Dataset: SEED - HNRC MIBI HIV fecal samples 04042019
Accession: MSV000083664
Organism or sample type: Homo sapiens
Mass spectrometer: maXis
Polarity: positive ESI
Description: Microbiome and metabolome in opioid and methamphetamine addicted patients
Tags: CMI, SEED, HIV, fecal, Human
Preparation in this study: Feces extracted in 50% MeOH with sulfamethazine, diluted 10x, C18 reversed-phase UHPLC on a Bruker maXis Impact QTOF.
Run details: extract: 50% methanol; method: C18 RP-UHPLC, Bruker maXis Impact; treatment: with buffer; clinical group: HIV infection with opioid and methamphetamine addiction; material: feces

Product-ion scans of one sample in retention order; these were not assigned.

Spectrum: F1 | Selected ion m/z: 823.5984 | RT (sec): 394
87.0506: 12%
89.0664: 47%
121.0737: 17%
131.0797: 14%
133.0956: 100%
147.0911: 19%
165.1030: 21%
175.1093: 16%
177.1251: 46%
233.2069: 70%
259.2244: 14%
277.2363: 100%
278.2399: 21%
321.2653: 15%

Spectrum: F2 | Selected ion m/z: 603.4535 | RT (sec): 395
89.0665: 42%
121.0738: 38%
133.0958: 68%
147.0913: 27%
149.1071: 11%
165.1032: 34%
177.1258: 23%
209.1326: 11%
233.2073: 100%
234.2108: 19%
259.2247: 7%
277.2367: 90%
278.2403: 19%
321.2659: 6%

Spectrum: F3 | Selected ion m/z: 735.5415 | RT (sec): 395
87.0506: 10%
89.0665: 46%
121.0737: 22%
133.0957: 90%
147.0912: 21%
149.1070: 11%
165.1033: 26%
177.1253: 37%
233.2073: 82%
234.2107: 15%
259.2244: 12%
277.2365: 100%
278.2403: 21%
321.2660: 11%

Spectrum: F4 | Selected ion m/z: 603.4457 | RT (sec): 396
89.0654: 47%
121.0723: 39%
133.0941: 67%
147.0894: 29%
149.1051: 12%
163.1220: 6%
165.1011: 35%
177.1236: 22%
209.1301: 10%
233.2043: 100%
234.2078: 18%
259.2210: 7%
277.2332: 88%
278.2368: 19%

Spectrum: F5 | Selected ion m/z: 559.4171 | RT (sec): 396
89.0654: 40%
121.0722: 47%
133.0939: 57%
147.0895: 28%
149.1051: 11%
163.1217: 6%
165.1010: 39%
177.1237: 18%
209.1297: 11%
233.2043: 100%
234.2078: 19%
259.2213: 5%
277.2331: 80%
278.2367: 17%

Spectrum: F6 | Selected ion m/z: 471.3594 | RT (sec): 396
89.0654: 37%
121.0722: 95%
122.0755: 9%
133.0941: 40%
147.0894: 35%
149.1051: 10%
165.1010: 56%
177.1263: 11%
209.1298: 15%
233.2042: 100%
234.2077: 19%
277.2328: 55%
278.2364: 12%
359.2281: 12%

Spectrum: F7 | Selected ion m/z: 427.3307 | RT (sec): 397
89.0654: 27%
93.0758: 10%
121.0722: 100%
122.0757: 11%
133.0941: 23%
147.0893: 23%
149.1052: 6%
165.1008: 45%
166.1046: 5%
209.1297: 9%
233.2040: 56%
234.2079: 12%
277.2326: 22%
315.1987: 12%

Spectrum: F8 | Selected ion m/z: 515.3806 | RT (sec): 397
89.0640: 42%
121.0703: 66%
133.0921: 49%
135.0867: 6%
147.0872: 31%
149.1028: 11%
165.0985: 42%
177.1221: 14%
209.1268: 12%
233.2006: 100%
234.2042: 19%
277.2288: 64%
278.2324: 14%
403.2498: 6%

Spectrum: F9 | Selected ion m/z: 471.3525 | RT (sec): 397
89.0640: 42%
121.0703: 97%
122.0737: 10%
133.0920: 37%
147.0870: 33%
149.1030: 11%
165.0985: 55%
177.1231: 11%
209.1266: 14%
233.2005: 100%
234.2042: 20%
277.2288: 52%
278.2324: 11%
359.2224: 12%

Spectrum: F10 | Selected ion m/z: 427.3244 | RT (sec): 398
89.0639: 28%
93.0740: 9%
121.0704: 100%
122.0737: 10%
133.0919: 24%
147.0872: 22%
149.1029: 8%
165.0985: 47%
177.1328: 6%
209.1269: 10%
233.2007: 61%
234.2039: 12%
277.2288: 23%
315.1939: 13%

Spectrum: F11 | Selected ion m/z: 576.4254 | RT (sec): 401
89.0624: 41%
121.0681: 36%
133.0896: 79%
147.0845: 23%
165.0955: 45%
177.1170: 35%
209.1230: 18%
233.1964: 81%
234.1998: 16%
277.2237: 100%
278.2269: 22%
321.2509: 14%
447.2698: 23%
559.3976: 32%

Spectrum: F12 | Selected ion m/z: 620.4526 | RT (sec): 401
89.0623: 42%
121.0681: 27%
133.0895: 85%
147.0845: 21%
165.0956: 36%
177.1170: 39%
209.1229: 14%
233.1965: 75%
277.2238: 100%
278.2275: 20%
321.2504: 15%
491.2977: 17%
603.4252: 34%
620.4518: 25%

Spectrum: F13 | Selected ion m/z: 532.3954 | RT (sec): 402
89.0619: 49%
121.0676: 62%
133.0889: 84%
147.0839: 30%
149.0993: 11%
165.0947: 65%
177.1168: 32%
209.1220: 25%
233.1953: 99%
234.1987: 19%
277.2224: 100%
278.2255: 21%
403.2411: 40%
515.3682: 27%

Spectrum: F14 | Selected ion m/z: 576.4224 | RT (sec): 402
89.0619: 47%
121.0677: 39%
133.0889: 82%
147.0837: 23%
165.0947: 47%
177.1165: 35%
209.1222: 19%
233.1952: 79%
234.1985: 14%
277.2222: 100%
278.2260: 23%
447.2680: 27%
559.3958: 32%
576.4218: 13%

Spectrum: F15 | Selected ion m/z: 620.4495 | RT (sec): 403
89.0620: 41%
121.0676: 31%
133.0890: 91%
147.0836: 20%
165.0947: 39%
177.1166: 41%
209.1217: 15%
233.1952: 68%
277.2226: 100%
278.2262: 21%
321.2492: 14%
491.2949: 18%
603.4226: 34%
620.4486: 22%

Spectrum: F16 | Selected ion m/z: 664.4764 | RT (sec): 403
89.0619: 46%
121.0676: 25%
133.0889: 99%
147.0838: 20%
165.0948: 35%
177.1165: 46%
209.1220: 14%
233.1952: 64%
277.2225: 100%
278.2264: 21%
321.2488: 15%
647.4494: 36%
648.4523: 15%
664.4755: 41%

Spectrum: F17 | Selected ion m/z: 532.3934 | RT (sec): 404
89.0614: 53%
121.0670: 73%
133.0883: 87%
147.0833: 30%
149.0986: 15%
165.0940: 74%
177.1161: 34%
209.1213: 28%
233.1942: 85%
234.1980: 17%
277.2212: 100%
278.2242: 18%
403.2387: 43%
515.3652: 27%

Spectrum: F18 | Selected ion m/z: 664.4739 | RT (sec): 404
89.0613: 48%
121.0674: 23%
133.0882: 100%
147.0829: 18%
149.0987: 15%
165.0941: 28%
177.1158: 47%
233.1943: 65%
277.2212: 100%
278.2252: 21%
535.3203: 14%
647.4457: 36%
648.4482: 15%
664.4738: 34%

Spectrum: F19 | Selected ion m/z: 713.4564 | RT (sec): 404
133.0884: 1%
713.4557: 100%

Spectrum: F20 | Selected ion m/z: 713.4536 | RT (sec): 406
89.0610: 1%
133.0881: 1%
711.4384: 1%
713.4533: 100%

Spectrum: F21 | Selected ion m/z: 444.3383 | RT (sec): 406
89.0612: 29%
121.0668: 100%
133.0867: 35%
147.0825: 17%
149.0983: 16%
165.0932: 72%
177.1159: 11%
209.1192: 15%
233.1935: 37%
277.2178: 28%
315.1837: 52%
316.1866: 11%
344.0542: 22%
430.1289: 10%

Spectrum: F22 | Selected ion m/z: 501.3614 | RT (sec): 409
227.1076: 7%
397.2458: 24%
398.2522: 4%
415.2578: 58%
416.2602: 15%
417.2626: 2%
433.2673: 34%
434.2712: 9%
451.2796: 15%
452.2836: 6%
499.3459: 79%
501.3602: 100%

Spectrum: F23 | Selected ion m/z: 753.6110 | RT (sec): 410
135.1187: 8%
149.1345: 11%
163.1505: 10%
177.1662: 7%
195.1404: 11%
209.1565: 7%
245.2291: 5%
249.1880: 9%
263.2041: 7%
323.2778: 12%
341.2883: 17%
342.2918: 5%
359.2990: 100%
360.3022: 29%

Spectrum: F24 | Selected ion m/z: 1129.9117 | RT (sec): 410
149.1345: 3%
163.1501: 3%
169.1250: 2%
195.1407: 3%
209.1566: 3%
245.2298: 3%
249.1886: 3%
263.2041: 2%
323.2780: 5%
341.2887: 14%
342.2916: 4%
359.2992: 100%
360.3025: 27%
361.3061: 3%

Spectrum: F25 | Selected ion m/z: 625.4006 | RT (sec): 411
393.9754: 4%
455.9930: 3%
476.0020: 3%
477.9965: 5%
540.0134: 13%
541.0156: 3%
558.0256: 4%
622.0364: 100%
623.0388: 26%
625.4001: 46%

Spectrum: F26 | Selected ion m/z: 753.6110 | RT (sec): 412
135.1187: 7%
149.1345: 11%
163.1506: 11%
177.1667: 8%
195.1404: 11%
209.1572: 7%
223.1717: 5%
249.1888: 7%
263.2034: 8%
277.2201: 6%
323.2778: 11%
341.2877: 18%
359.2990: 100%
360.3020: 26%

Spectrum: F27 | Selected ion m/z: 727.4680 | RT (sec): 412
724.5177: 1%
727.4682: 100%

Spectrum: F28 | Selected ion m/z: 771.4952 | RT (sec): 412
133.0879: 1%
399.2922: 5%
400.2948: 1%
771.4955: 100%

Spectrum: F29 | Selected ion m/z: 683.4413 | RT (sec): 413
683.4424: 100%

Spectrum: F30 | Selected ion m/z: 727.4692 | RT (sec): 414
133.0881: 1%
725.4422: 1%
727.4683: 100%

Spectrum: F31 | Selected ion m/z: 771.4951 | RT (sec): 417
133.0866: 1%
771.4955: 100%

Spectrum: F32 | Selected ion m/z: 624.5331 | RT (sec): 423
323.2602: 100%
324.2636: 19%
325.2658: 3%
540.0123: 4%
622.0360: 32%

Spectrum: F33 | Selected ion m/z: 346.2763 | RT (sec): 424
81.0720: 4%
344.3418: 7%
346.2747: 100%

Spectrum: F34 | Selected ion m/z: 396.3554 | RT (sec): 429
86.0980: 82%
91.0560: 32%
97.0778: 47%
114.1030: 100%
132.1133: 75%

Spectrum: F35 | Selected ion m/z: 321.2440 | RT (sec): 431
184.0712: 4%
321.2437: 100%

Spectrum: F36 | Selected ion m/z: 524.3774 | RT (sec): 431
86.0977: 4%
104.1085: 22%
125.0009: 5%
184.0755: 100%
185.0785: 6%
258.1124: 3%
341.3093: 4%
506.3661: 5%
524.3762: 19%

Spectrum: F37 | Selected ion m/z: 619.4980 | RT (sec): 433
321.2441: 100%
322.2480: 20%
323.2529: 2%
331.9559: 2%
393.9761: 4%
413.9811: 3%
415.9800: 3%
455.9919: 4%
475.9999: 5%
477.9948: 9%
540.0112: 25%
558.0249: 6%

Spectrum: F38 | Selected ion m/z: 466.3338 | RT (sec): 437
84.0827: 3%
155.0125: 6%
165.0932: 16%
166.0955: 3%
294.3192: 100%
295.3234: 24%
296.3289: 3%
312.3297: 25%
313.3341: 4%
392.2944: 6%
393.3025: 3%
419.2582: 2%
448.3281: 5%
466.3349: 11%

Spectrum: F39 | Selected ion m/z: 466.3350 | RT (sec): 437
84.0830: 2%
98.9859: 4%
142.0245: 2%
155.0134: 5%
165.0923: 14%
166.0986: 3%
294.3192: 100%
295.3224: 22%
312.3309: 22%
313.3323: 6%
392.2975: 7%
393.3002: 2%
448.3226: 6%
466.3351: 10%

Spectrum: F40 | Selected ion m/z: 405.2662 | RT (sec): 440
109.1065: 5%
128.1103: 6%
129.0188: 14%
139.0023: 7%
145.1358: 12%
185.0807: 5%
403.2413: 7%
405.2647: 100%

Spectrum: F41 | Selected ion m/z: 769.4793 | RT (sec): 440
89.0611: 2%
128.9544: 3%
226.9511: 2%
645.4004: 3%
766.5091: 2%
769.4809: 100%

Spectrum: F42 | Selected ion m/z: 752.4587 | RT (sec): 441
145.0625: 4%
165.0933: 18%
189.0353: 31%
190.0369: 4%
459.3334: 11%
460.3342: 4%
502.3907: 7%
605.4046: 100%
606.4075: 38%
607.4084: 12%
659.4160: 8%
660.4170: 4%
734.4510: 10%
735.4556: 7%

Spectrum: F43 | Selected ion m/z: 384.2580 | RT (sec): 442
103.0571: 4%
123.0460: 4%
131.0509: 20%
135.0456: 100%
136.0490: 9%
145.0672: 4%
149.0614: 4%
161.0619: 15%
175.0775: 5%
187.0774: 4%
283.1721: 6%
311.1688: 2%
382.2417: 3%
384.2581: 17%

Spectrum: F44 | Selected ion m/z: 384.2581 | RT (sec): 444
103.0558: 5%
120.0679: 4%
123.0449: 4%
131.0508: 21%
132.0543: 3%
135.0457: 100%
136.0497: 13%
149.0637: 5%
161.0615: 16%
173.0608: 4%
175.0780: 3%
187.0771: 5%
283.1703: 4%
384.2568: 17%

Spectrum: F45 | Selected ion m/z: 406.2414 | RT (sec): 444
145.1372: 40%
151.0757: 100%

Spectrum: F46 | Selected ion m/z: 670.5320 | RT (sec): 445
97.1051: 5%
125.0973: 5%
161.1355: 5%
171.1023: 10%
265.2573: 8%
276.2349: 8%
277.2205: 20%
294.2455: 100%
295.2472: 16%
576.5040: 59%
577.5099: 22%
578.4990: 5%
667.4448: 39%
668.4517: 15%

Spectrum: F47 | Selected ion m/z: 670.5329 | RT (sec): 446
125.0964: 7%
148.0040: 6%
171.1049: 8%
265.2513: 10%
276.2329: 8%
277.2222: 18%
294.2471: 100%
295.2484: 16%
312.2528: 6%
576.5057: 43%
577.5060: 16%
667.3824: 7%
667.4469: 57%
668.4509: 34%

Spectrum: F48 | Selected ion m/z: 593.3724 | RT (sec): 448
317.1695: 4%
429.1057: 4%
473.3049: 5%
593.3769: 100%

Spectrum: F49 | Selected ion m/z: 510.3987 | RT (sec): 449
86.0951: 6%
104.1081: 100%
125.0008: 24%
166.0650: 4%
184.0748: 72%
185.0792: 4%
368.3511: 8%
510.3934: 53%

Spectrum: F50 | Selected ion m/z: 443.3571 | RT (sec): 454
109.1025: 3%
123.0460: 3%
135.0806: 3%
136.0766: 20%
137.0978: 4%
149.0991: 3%
165.0562: 12%
165.0929: 100%
166.0963: 11%
177.0958: 4%
182.0852: 7%
189.0907: 4%
203.1078: 12%
443.3573: 5%

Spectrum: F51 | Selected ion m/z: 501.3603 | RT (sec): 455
111.0427: 5%
127.0382: 3%
133.0837: 3%
156.0781: 3%
177.1282: 3%
188.0673: 3%
199.0939: 3%
215.0943: 2%
227.1066: 3%
273.1906: 2%
397.2749: 2%
499.3441: 11%
499.3810: 16%
501.3615: 100%

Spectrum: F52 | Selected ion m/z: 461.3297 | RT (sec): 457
112.0507: 5%
120.9673: 4%
142.0611: 8%
155.0682: 8%
165.0941: 4%
171.0642: 5%
281.0540: 5%
341.3130: 6%
360.0501: 4%
375.2143: 5%
404.2602: 9%
405.2691: 10%
459.7897: 5%
461.3286: 100%

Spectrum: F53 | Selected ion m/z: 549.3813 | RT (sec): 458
127.0388: 5%
142.0612: 5%
155.0696: 8%
171.0649: 6%
200.1021: 4%
232.0953: 3%
243.1258: 6%
323.1953: 4%
369.3434: 14%
382.3376: 4%
451.3576: 7%
490.2959: 11%
491.3008: 4%
549.3831: 100%

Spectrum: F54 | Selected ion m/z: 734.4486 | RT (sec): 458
130.0568: 4%
162.0244: 28%
165.0931: 42%
166.0942: 4%
179.0510: 63%
189.0376: 7%
233.0607: 17%
234.0629: 3%
308.0945: 100%
309.0979: 12%
310.0916: 9%

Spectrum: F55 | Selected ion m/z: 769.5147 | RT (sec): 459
766.5573: 1%
767.4886: 1%
769.5154: 100%

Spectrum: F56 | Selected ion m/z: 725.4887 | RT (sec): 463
373.2169: 1%
537.3074: 1%
722.5135: 1%
725.4886: 100%

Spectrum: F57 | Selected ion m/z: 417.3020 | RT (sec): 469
93.0708: 6%
151.0800: 4%
191.1057: 4%
280.2110: 4%
349.2128: 11%
417.3016: 100%

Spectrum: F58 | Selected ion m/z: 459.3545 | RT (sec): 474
149.0984: 10%
163.1141: 7%
165.0939: 100%
166.0973: 11%
177.0944: 10%
189.0950: 5%
191.1112: 10%
203.1105: 8%
205.1263: 20%
206.1293: 4%
217.1261: 4%
219.1424: 5%
231.1421: 6%
413.3469: 10%

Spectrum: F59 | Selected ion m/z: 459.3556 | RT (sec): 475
109.1036: 6%
149.0992: 12%
163.1154: 15%
165.0948: 100%
166.0962: 9%
175.1176: 5%
177.0950: 10%
191.1084: 12%
203.1095: 6%
205.1262: 21%
231.1398: 9%
413.3503: 12%
457.3000: 5%
457.3595: 31%

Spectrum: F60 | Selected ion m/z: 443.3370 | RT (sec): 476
109.1056: 5%
140.0729: 6%
146.0625: 25%
159.0948: 27%
160.0995: 10%
165.0942: 24%
166.0874: 6%
188.0744: 100%
189.0799: 9%
205.0989: 7%
319.2047: 15%
320.2038: 5%
337.2102: 6%
344.0548: 5%

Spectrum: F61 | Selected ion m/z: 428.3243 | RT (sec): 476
95.0879: 2%
103.0560: 3%
120.0834: 100%
121.0864: 11%
131.0508: 4%
149.0627: 4%
165.0937: 7%
166.0900: 45%
167.0929: 5%

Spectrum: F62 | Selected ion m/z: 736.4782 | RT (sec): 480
76.0243: 4%
130.0541: 3%
162.0272: 23%
165.0963: 60%
166.0999: 6%
179.0541: 72%
180.0567: 5%
181.0501: 3%
233.0667: 23%
245.0668: 4%
291.0737: 4%
308.1007: 100%
309.1031: 14%
310.0992: 6%

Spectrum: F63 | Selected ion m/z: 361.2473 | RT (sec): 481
319.2031: 12%
320.1971: 4%
337.2165: 13%
361.2455: 100%

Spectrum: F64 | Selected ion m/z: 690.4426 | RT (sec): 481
133.0940: 4%
165.0953: 3%
325.2179: 8%
646.4171: 11%
646.9181: 14%
687.4542: 6%
690.4435: 100%

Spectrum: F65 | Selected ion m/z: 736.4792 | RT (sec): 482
76.0252: 3%
130.0547: 4%
162.0276: 24%
165.0968: 58%
166.0998: 6%
179.0544: 74%
180.0570: 5%
181.0517: 4%
233.0670: 24%
245.0686: 3%
291.0737: 3%
308.1012: 100%
309.1042: 15%
310.1006: 5%

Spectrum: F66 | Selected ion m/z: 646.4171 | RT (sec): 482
89.0626: 1%
133.0899: 2%
177.1166: 1%
305.1600: 1%
307.2733: 1%
351.1709: 1%
375.2361: 1%
478.2955: 1%
646.4172: 100%

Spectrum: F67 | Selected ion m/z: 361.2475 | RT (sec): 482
249.1143: 6%
319.2069: 23%
320.2072: 7%
337.2169: 15%
338.2214: 5%
361.2449: 100%

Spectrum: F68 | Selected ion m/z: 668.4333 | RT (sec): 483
133.0918: 5%
325.2192: 13%
624.4049: 12%
624.9106: 9%
633.4253: 5%
636.4420: 5%
665.4217: 5%
668.4326: 100%

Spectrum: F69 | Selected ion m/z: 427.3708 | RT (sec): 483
135.0869: 4%
137.1004: 9%
149.1011: 11%
163.1163: 9%
165.0965: 100%
166.0989: 11%
175.0804: 5%
177.0961: 15%
189.0977: 5%
191.1120: 17%
203.1120: 7%
203.1501: 4%
205.1279: 16%
219.1484: 4%

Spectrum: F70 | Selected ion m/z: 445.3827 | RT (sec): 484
97.1030: 3%
149.1019: 11%
163.1172: 11%
165.0963: 100%
166.0993: 7%
177.0980: 14%
191.1145: 12%
203.1131: 10%
203.1503: 6%
205.1283: 23%
219.1444: 6%
231.1435: 6%
427.3714: 7%
428.3763: 4%

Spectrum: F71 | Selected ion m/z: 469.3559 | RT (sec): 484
146.0643: 18%
159.0974: 25%
166.1001: 8%
188.0773: 100%
189.0804: 13%
205.1022: 10%
213.0953: 13%
214.0988: 6%
345.2179: 7%
351.2345: 5%

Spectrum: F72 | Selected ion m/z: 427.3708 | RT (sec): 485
137.1007: 3%
149.1012: 13%
163.1171: 11%
165.0964: 100%
166.1008: 11%
175.1171: 5%
177.0980: 10%
189.0972: 5%
191.1122: 10%
201.1345: 3%
203.1138: 7%
205.1289: 11%
219.1435: 5%
427.3697: 4%

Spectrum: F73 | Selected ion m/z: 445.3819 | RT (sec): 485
137.1016: 7%
149.1003: 13%
163.1167: 7%
165.0965: 100%
166.1002: 14%
177.0967: 14%
189.0970: 6%
191.1143: 9%
203.1123: 8%
205.1308: 18%
231.1458: 9%
289.2229: 5%
344.0552: 6%
427.3720: 7%

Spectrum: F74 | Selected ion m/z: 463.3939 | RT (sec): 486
149.1012: 13%
163.1169: 10%
165.0964: 100%
166.1001: 12%
175.1171: 4%
177.0970: 13%
191.1132: 14%
203.1138: 8%
205.1290: 19%
217.1284: 4%
219.1452: 7%
231.1445: 6%
427.3724: 15%
428.3719: 7%

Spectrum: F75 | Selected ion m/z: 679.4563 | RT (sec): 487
122.0313: 28%
130.0539: 7%
165.0968: 60%
166.1004: 5%
188.0425: 4%
233.0679: 4%
234.0500: 10%
251.0773: 100%
252.0800: 7%
253.0769: 7%
351.2350: 2%
375.2411: 2%
485.3691: 2%
679.4608: 3%

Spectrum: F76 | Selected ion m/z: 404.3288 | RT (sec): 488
103.0585: 4%
120.0845: 100%
121.0877: 8%
131.0532: 4%
149.0646: 5%
166.0918: 31%
167.0964: 3%

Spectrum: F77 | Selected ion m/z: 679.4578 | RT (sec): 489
122.0298: 28%
130.0556: 11%
165.0951: 67%
166.0951: 7%
188.0405: 9%
234.0475: 11%
251.0775: 100%
252.0778: 15%
253.0747: 5%
414.3052: 7%
676.4541: 5%
676.5019: 5%
677.4617: 5%
679.4579: 14%

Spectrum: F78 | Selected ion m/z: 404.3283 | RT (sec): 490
95.0879: 5%
103.0576: 7%
120.0848: 100%
121.0873: 10%
137.0637: 52%
138.0659: 10%
149.0623: 5%
166.0921: 41%
177.0914: 6%
293.1499: 8%
327.2384: 6%
328.2392: 6%

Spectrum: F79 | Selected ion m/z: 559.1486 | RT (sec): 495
223.0709: 8%
225.0683: 5%
283.0552: 10%
285.0220: 4%
287.0220: 6%
300.0843: 4%
301.0717: 6%
301.2226: 11%
302.2262: 5%
355.0808: 5%
356.0837: 7%
357.0810: 12%
440.3266: 6%
559.1481: 100%

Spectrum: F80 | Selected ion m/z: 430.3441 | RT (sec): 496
83.0880: 4%
95.0894: 2%
97.1045: 3%
103.0563: 3%
120.0847: 100%
121.0863: 11%
135.1221: 2%
149.0650: 3%
149.1392: 2%
165.0962: 14%
166.0918: 48%
167.0949: 4%

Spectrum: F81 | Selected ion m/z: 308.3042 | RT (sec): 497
81.0363: 5%
81.0724: 12%
84.0485: 9%
95.0522: 5%
95.0885: 14%
98.0596: 5%
123.1219: 6%
126.0953: 9%
154.1267: 9%
184.2109: 7%
252.2394: 16%
308.3040: 100%

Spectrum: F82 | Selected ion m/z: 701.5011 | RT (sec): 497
168.0735: 2%
184.0780: 15%
192.0882: 2%
207.0974: 3%
235.1051: 3%
309.3021: 3%
327.2355: 12%
365.3127: 4%
377.1633: 3%
399.2831: 2%
400.2954: 4%
405.1680: 2%
699.5024: 2%
701.5032: 100%

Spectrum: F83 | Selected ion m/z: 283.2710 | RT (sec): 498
79.0565: 30%
81.0723: 55%
83.0880: 63%
93.0730: 80%
95.0880: 65%
97.0678: 61%
97.1036: 55%
107.0887: 65%
109.1038: 41%
121.1052: 70%
125.1005: 24%
135.1205: 100%
149.1357: 54%
163.1532: 34%

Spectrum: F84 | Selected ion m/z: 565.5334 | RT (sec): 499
95.0881: 13%
97.1040: 14%
109.1041: 14%
121.1042: 20%
135.1207: 29%
139.1155: 13%
149.1366: 25%
153.1313: 15%
163.1526: 18%
177.1687: 13%
247.2487: 54%
265.2594: 100%
266.2627: 22%
529.5103: 15%

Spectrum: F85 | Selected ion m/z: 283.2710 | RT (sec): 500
69.0717: 28%
79.0570: 34%
81.0721: 39%
83.0877: 58%
93.0728: 75%
95.0880: 84%
97.0671: 45%
97.1042: 57%
107.0873: 70%
109.1051: 47%
121.1050: 83%
135.1205: 100%
149.1358: 76%
163.1523: 28%

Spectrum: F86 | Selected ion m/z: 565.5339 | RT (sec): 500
95.0879: 19%
97.1040: 19%
109.1045: 17%
121.1044: 25%
135.1200: 43%
139.1154: 16%
149.1367: 31%
153.1322: 16%
163.1526: 25%
167.1478: 13%
247.2483: 64%
265.2596: 100%
266.2628: 21%
529.5117: 16%

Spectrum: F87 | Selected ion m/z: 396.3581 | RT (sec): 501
81.0716: 9%
86.0991: 97%
87.1034: 5%
95.0913: 11%
97.1038: 10%
107.0875: 12%
121.1053: 5%
132.1051: 100%
135.1240: 5%
165.0957: 5%
165.1667: 5%
321.2227: 9%
324.3734: 15%
327.2340: 9%

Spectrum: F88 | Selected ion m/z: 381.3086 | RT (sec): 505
131.0049: 11%
144.9988: 7%
153.0259: 8%
157.0163: 8%
167.0167: 9%
167.0414: 12%
170.9983: 23%
172.9959: 13%
184.9911: 25%
185.0162: 31%
187.0090: 9%
199.0066: 19%
200.9997: 8%
381.3093: 100%

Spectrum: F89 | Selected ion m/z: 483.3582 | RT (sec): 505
227.1105: 100%
228.1143: 17%
245.1227: 4%
279.2375: 3%
481.3761: 4%
483.3570: 71%

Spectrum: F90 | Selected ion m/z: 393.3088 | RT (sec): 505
86.0999: 5%
305.2542: 11%
393.3079: 100%

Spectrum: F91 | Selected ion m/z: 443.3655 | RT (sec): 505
81.0718: 8%
95.0878: 8%
109.1041: 10%
151.0795: 10%
165.0962: 100%
166.1004: 13%
167.0754: 28%
177.0954: 33%
189.1328: 10%
205.1282: 47%
206.1321: 12%
207.1082: 9%
425.3532: 9%
443.3638: 45%
